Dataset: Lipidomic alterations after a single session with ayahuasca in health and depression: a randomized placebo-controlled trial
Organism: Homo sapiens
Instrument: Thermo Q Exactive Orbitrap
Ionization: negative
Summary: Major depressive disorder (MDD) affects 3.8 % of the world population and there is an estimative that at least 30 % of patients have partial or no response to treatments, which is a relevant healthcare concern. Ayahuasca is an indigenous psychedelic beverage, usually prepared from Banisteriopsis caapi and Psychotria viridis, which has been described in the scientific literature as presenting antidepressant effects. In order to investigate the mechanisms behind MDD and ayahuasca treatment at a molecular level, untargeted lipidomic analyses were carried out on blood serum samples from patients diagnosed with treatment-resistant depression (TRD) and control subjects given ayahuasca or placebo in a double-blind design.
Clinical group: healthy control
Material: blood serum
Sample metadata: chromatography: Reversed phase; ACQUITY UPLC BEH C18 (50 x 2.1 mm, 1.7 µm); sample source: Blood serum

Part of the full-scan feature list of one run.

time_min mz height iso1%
7.70 299.187 5.8e4 -
7.71 213.113 7.3e4 -
7.71 223.028 6.6e4 -
7.71 239.096 6.4e4 -
7.71 261.134 6.2e4 -
7.72 512.838 7.6e4 -
7.72 172.106 7.4e4 -
7.72 396.146 6.4e4 -
7.72 197.082 6.3e4 -
7.74 255.961 1.1e5 -
7.74 371.170 6.8e4 -
7.74 127.997 6.7e4 -
7.74 161.046 6.3e4 -
7.74 428.915 5.8e4 -
7.74 424.178 5.8e4 -
7.75 139.007 5.9e4 -
7.76 217.087 9.0e4 -
7.76 356.977 8.4e4 -
7.76 169.017 8.1e4 -
7.76 534.821 7.4e4 -
7.76 465.571 7.4e4 -
7.76 251.148 5.8e4 -
7.79 243.196 6.9e4 -
7.80 407.187 8.9e4 -
7.80 494.828 8.4e4 -
7.80 129.019 8.1e4 -
7.80 314.874 7.1e4 -
7.80 211.931 6.9e4 -
7.80 116.080 6.7e4 -
7.80 293.945 6.2e4 -
7.81 470.261 9.7e4 -
7.81 442.866 8.3e4 -
7.81 111.020 7.3e4 -
7.81 406.937 7.1e4 -
7.81 347.171 6.4e4 -
7.81 137.061 6.1e4 -
7.81 203.093 6.0e4 -
7.82 445.243 8.2e4 -
7.82 436.859 7.0e4 -
7.84 352.949 7.8e4 -
7.85 233.979 8.2e4 -
7.85 234.929 6.8e4 -
7.85 336.894 6.5e4 -
7.85 213.113 6.5e4 -
7.86 341.196 7.9e4 -
7.86 378.059 7.3e4 -
7.86 303.145 6.7e4 -
7.86 459.260 6.6e4 -
7.87 140.972 1.4e5 -
7.87 572.805 9.0e4 -
7.87 153.092 7.9e4 -
7.88 580.362 1.3e5 -
7.88 257.240 7.3e4 -
7.88 131.061 7.2e4 -
7.88 442.980 7.0e4 -
7.90 361.187 1.0e5 -
7.90 372.865 9.3e4 -
7.90 389.182 8.0e4 -
7.91 298.157 9.4e4 -
7.91 435.861 9.3e4 -
7.91 185.028 7.7e4 -
7.92 141.011 2.4e5 -
7.92 375.203 1.1e5 -
7.92 345.228 6.3e4 -
7.93 257.103 1.0e5 -
7.93 332.884 8.9e4 -
7.93 259.119 8.9e4 -
7.93 305.161 6.9e4 -
7.93 471.263 6.0e4 -
7.95 548.258 2.9e5 -
7.95 624.236 1.6e5 -
7.95 465.033 9.0e4 -
7.95 313.239 8.9e4 -
7.95 817.579 8.7e4 -
7.95 403.233 6.7e4 -
7.96 217.014 1.8e5 -
7.96 396.984 8.7e4 -
7.96 216.919 8.2e4 -
7.96 376.891 7.9e4 -
7.96 314.916 6.3e4 -
7.97 319.034 8.5e4 -
7.98 454.292 1.1e5 -
7.98 169.017 9.3e4 -
7.98 213.016 8.7e4 -
7.98 217.108 8.2e4 -
8.00 248.080 1.8e5 -
8.00 371.171 9.7e4 -
8.00 301.166 8.9e4 -
8.00 408.869 8.7e4 -
8.00 479.287 8.2e4 -
8.00 221.999 6.7e4 -
8.01 467.286 2.4e5 -
8.01 357.192 1.4e5 -
8.01 175.097 1.0e5 -
8.01 568.226 8.6e4 -
8.01 461.240 6.9e4 -
8.02 351.221 1.7e5 -
8.02 127.076 1.3e5 -
8.02 243.160 1.1e5 -
8.02 478.933 8.8e4 -
8.03 327.254 9.1e4 -
8.03 255.961 9.0e4 -
8.03 118.041 8.1e4 -
8.03 413.220 6.8e4 -
8.05 379.252 1.9e5 -
8.05 203.983 1.1e5 -
8.05 227.092 9.6e4 -
8.05 445.243 8.8e4 -
8.05 275.026 8.7e4 -
8.05 359.208 8.2e4 -
8.05 140.913 7.9e4 -
8.06 141.011 2.7e5 -
8.06 762.585 1.7e5 -
8.06 512.838 1.1e5 -
8.06 569.223 1.1e5 -
8.06 216.004 9.9e4 -
8.06 192.140 9.6e4 -
8.06 549.260 8.7e4 -
8.06 449.099 8.4e4 -
8.06 503.286 8.2e4 -
8.06 165.056 7.4e4 -
8.07 465.578 1.8e5 -
8.07 270.252 1.5e5 -
8.07 178.095 1.3e5 -
8.07 257.240 1.1e5 -
8.07 171.066 1.0e5 -
8.07 341.196 9.1e4 -
8.07 397.332 9.1e4 -
8.07 625.236 9.1e4 -
8.07 366.271 6.2e4 -
8.08 567.225 2.4e5 -
8.08 660.553 1.5e5 -
8.08 495.337 1.3e5 -
8.08 418.325 1.2e5 -
8.08 485.214 8.5e4 -
8.08 173.045 8.4e4 -
8.09 687.572 2.0e5 -
8.09 271.228 1.5e5 -
8.09 229.108 1.0e5 -
8.09 301.130 9.3e4 -
8.09 197.963 9.3e4 -
8.09 283.192 8.6e4 -
8.09 557.298 7.9e4 -
8.09 111.020 6.8e4 -
8.11 259.155 1.1e5 -
8.11 681.578 1.0e5 -
8.11 116.080 9.2e4 -
8.11 165.041 8.6e4 -
8.12 300.263 1.5e5 -
8.12 375.166 1.3e5 -
8.12 471.263 8.1e4 -
8.12 126.987 7.8e4 -
8.12 697.326 7.8e4 -
8.13 228.045 1.5e5 -
8.13 563.276 1.4e5 -
8.13 298.247 1.4e5 -
8.13 327.254 1.0e5 -
8.13 255.124 9.9e4 -
8.13 184.098 9.8e4 -
8.13 341.270 8.1e4 -
8.14 465.584 1.7e5 -
8.14 157.051 1.3e5 -
8.14 158.989 1.3e5 -
8.14 155.108 1.2e5 -
8.14 641.261 1.1e5 -
8.14 790.617 9.2e4 -
8.14 215.165 9.2e4 -
8.14 390.295 7.5e4 -
8.16 761.581 3.8e5 -
8.16 313.165 2.0e5 -
8.16 127.040 1.3e5 -
8.16 285.207 1.2e5 -
8.16 408.869 9.2e4 -
8.16 625.287 9.0e4 -
8.16 127.076 8.8e4 -
8.17 466.265 1.2e5 -
8.17 287.114 1.0e5 -
8.17 172.962 9.5e4 -
8.17 299.186 9.3e4 -
8.17 226.145 7.9e4 -
8.17 396.878 7.4e4 -
8.18 465.253 2.2e5 -
8.18 440.251 9.8e4 -
8.18 354.014 9.7e4 -
8.18 229.145 9.4e4 -
8.19 438.278 1.4e5 -
8.19 142.012 8.7e4 -
8.21 339.290 2.6e5 -
8.21 474.853 1.3e5 -
8.21 569.223 9.3e4 -
8.21 202.997 9.0e4 -
8.21 371.208 8.7e4 -
8.22 126.905 2.1e5 -
8.22 411.348 1.3e5 -
8.22 341.196 1.0e5 -
8.23 407.265 2.5e5 -
8.23 778.588 2.2e5 -
8.23 466.433 1.5e5 -
8.23 141.062 1.2e5 -
8.23 183.033 1.0e5 -
8.23 264.946 1.0e5 -
8.23 375.167 1.0e5 -
8.24 118.970 1.8e5 -
8.24 487.209 1.3e5 -
8.24 387.203 1.1e5 -
8.24 241.181 1.0e5 -
8.24 517.302 7.7e4 -
8.25 522.239 1.8e5 -
8.25 817.579 1.2e5 -
8.25 257.240 1.0e5 -
8.25 375.203 8.9e4 -
8.27 465.431 3.4e5 -
8.27 146.969 1.2e5 -
8.27 116.080 9.5e4 -
8.27 294.889 9.0e4 -
8.28 843.594 2.0e5 -
8.28 336.910 1.7e5 -
8.28 280.236 1.6e5 -
8.28 685.600 1.4e5 -
8.28 418.325 1.2e5 -
8.28 371.170 1.1e5 -
8.28 213.114 1.0e5 -
8.29 257.139 2.1e5 -
8.29 431.228 1.4e5 -
8.29 173.082 1.4e5 -
8.29 255.124 1.1e5 -
8.29 485.214 1.0e5 -
8.30 273.134 1.8e5 -
8.30 200.174 1.4e5 -
8.30 141.092 1.4e5 -
8.30 174.992 1.2e5 -
8.30 485.306 1.1e5 -
8.30 183.005 1.1e5 -
8.30 393.267 8.8e4 -
8.30 116.453 8.0e4 -
8.31 465.034 3.1e5 -
8.31 445.266 2.0e5 -
8.31 298.157 1.6e5 -
8.31 390.914 1.5e5 -
8.33 282.252 1.8e5 -
8.33 403.196 1.5e5 -
8.33 433.316 1.2e5 -
8.33 323.220 1.0e5 -
8.33 213.015 1.0e5 -
8.34 267.233 1.8e5 -
8.34 331.140 1.8e5 -
8.34 354.014 1.5e5 -
8.34 113.061 1.3e5 -
8.34 201.077 1.3e5 -
8.34 499.270 1.2e5 -
8.34 259.119 1.2e5 -
8.34 274.962 1.0e5 -
8.34 202.997 9.2e4 -
8.35 602.310 2.4e5 -
8.35 466.577 1.7e5 -
8.35 647.511 1.7e5 -
8.35 592.321 1.5e5 -
8.35 271.228 1.4e5 -
8.35 330.893 1.3e5 -
8.36 182.989 1.4e5 -
8.36 449.099 1.4e5 -
8.36 186.114 9.2e4 -
8.38 537.488 2.0e5 -
8.38 300.081 1.8e5 -
8.38 731.477 1.7e5 -
8.38 140.972 1.6e5 -
8.38 301.166 1.6e5 -
8.38 287.045 1.4e5 -
8.38 203.029 1.4e5 -
8.38 227.129 1.4e5 -
8.38 621.262 1.3e5 -
8.38 216.917 1.2e5 -
8.38 405.213 1.2e5 -
8.38 141.053 1.2e5 -
8.38 359.208 9.2e4 -
8.39 202.030 2.0e5 -
8.39 793.569 1.8e5 -
8.39 217.108 1.5e5 -
8.39 853.536 1.4e5 -
8.39 549.294 1.3e5 -
8.39 203.983 1.1e5 -
8.39 396.984 1.1e5 -
8.40 217.014 2.7e5 -
8.40 253.217 2.1e5 -
8.40 185.028 1.8e5 -
8.40 163.040 1.1e5 -
8.41 327.254 1.5e5 -
8.43 366.271 1.4e5 -
8.43 217.088 1.4e5 -
8.43 495.318 1.3e5 -
8.43 418.914 1.3e5 -
8.43 125.043 1.2e5 -
8.44 242.221 2.8e5 -
8.44 463.293 1.8e5 -
8.44 506.243 1.5e5 -
8.44 361.187 1.5e5 -
8.44 371.170 1.5e5 -
8.44 535.472 1.2e5 -
8.44 519.349 9.8e4 -
8.44 269.014 8.5e4 -
8.45 492.247 2.5e5 -
8.45 597.218 2.2e5 -
8.45 565.268 1.8e5 -
8.45 647.511 1.7e5 -
8.45 173.118 1.4e5 -
8.45 192.139 1.3e5 -
8.45 259.155 1.3e5 -
8.45 257.240 1.2e5 -
8.45 131.061 1.1e5 -
8.45 675.541 1.0e5 -
8.46 351.221 1.8e5 -
8.46 116.080 1.3e5 -
8.47 337.236 3.8e5 -
8.47 487.290 2.6e5 -
8.47 621.262 2.3e5 -
8.47 495.345 2.3e5 -
8.47 479.224 2.2e5 -
8.47 532.287 1.8e5 -
8.47 141.092 1.6e5 -
8.47 408.286 1.4e5 -
8.47 215.129 1.2e5 -
8.47 131.071 1.0e5 -
8.49 358.946 1.5e5 -
8.49 411.349 1.4e5 -
8.49 407.294 1.3e5 -
8.49 274.962 1.3e5 -
8.49 356.965 1.1e5 -
8.49 118.041 1.1e5 -
8.50 465.371 1.6e5 -
8.50 306.027 1.3e5 -
8.50 566.380 1.2e5 -
8.50 187.134 1.2e5 -
8.50 376.296 1.0e5 -
8.50 280.975 9.7e4 -
8.50 259.119 9.5e4 -
8.50 459.262 9.0e4 -
8.51 228.046 2.0e5 -
8.51 401.219 1.7e5 -
8.51 423.260 1.6e5 -
8.51 331.176 1.5e5 -
8.51 415.233 1.3e5 -
8.51 229.108 1.2e5 -
8.51 100.934 8.6e4 -
8.52 202.029 2.3e5 -
8.52 319.034 1.6e5 -
8.52 283.192 1.4e5 -
8.53 466.337 3.5e5 -
8.53 465.567 2.7e5 -
8.53 123.902 1.8e5 -
8.53 162.020 1.7e5 -
8.53 300.263 1.4e5 -
8.53 545.014 1.2e5 -
8.53 640.265 1.2e5 -
8.53 122.033 9.4e4 -
8.55 174.992 2.2e5 -
8.55 789.613 1.9e5 -
8.55 671.297 1.8e5 -
8.55 141.061 1.6e5 -
8.55 203.983 1.6e5 -
8.55 403.196 1.4e5 -
8.55 225.113 1.2e5 -
8.55 474.853 1.1e5 -
8.55 194.989 1.1e5 -
8.55 363.202 9.1e4 -
8.56 391.306 3.2e5 -
8.56 180.067 1.8e5 -
8.56 137.025 1.3e5 -
8.56 413.221 1.3e5 -
8.56 392.905 1.2e5 -
8.56 141.092 1.0e5 -
8.57 605.251 1.9e5 -
8.57 248.080 1.8e5 -
8.57 241.145 1.8e5 -
8.57 224.993 1.6e5 -
8.57 389.182 1.2e5 -
8.57 249.150 1.0e5 -
8.57 149.009 1.0e5 -
8.57 197.082 9.4e4 -
8.58 141.011 3.2e5 -
8.58 485.214 1.4e5 -
8.58 155.108 1.3e5 -
8.58 186.114 1.1e5 -
8.60 659.550 3.5e5 -
8.60 304.964 2.2e5 -
8.60 663.529 2.1e5 -
8.60 466.265 2.0e5 -
8.60 840.577 1.9e5 -
8.60 476.985 1.8e5 -
8.60 519.350 1.7e5 -
8.60 433.316 1.7e5 -
8.60 178.124 1.2e5 -
8.60 245.103 1.1e5 -
8.60 229.045 9.4e4 -
8.61 325.311 3.5e5 -
8.61 369.301 2.5e5 -
8.61 200.174 1.3e5 -
8.61 257.103 1.3e5 -
8.61 113.061 1.2e5 -
8.61 913.555 1.1e5 -
8.61 163.040 9.7e4 -
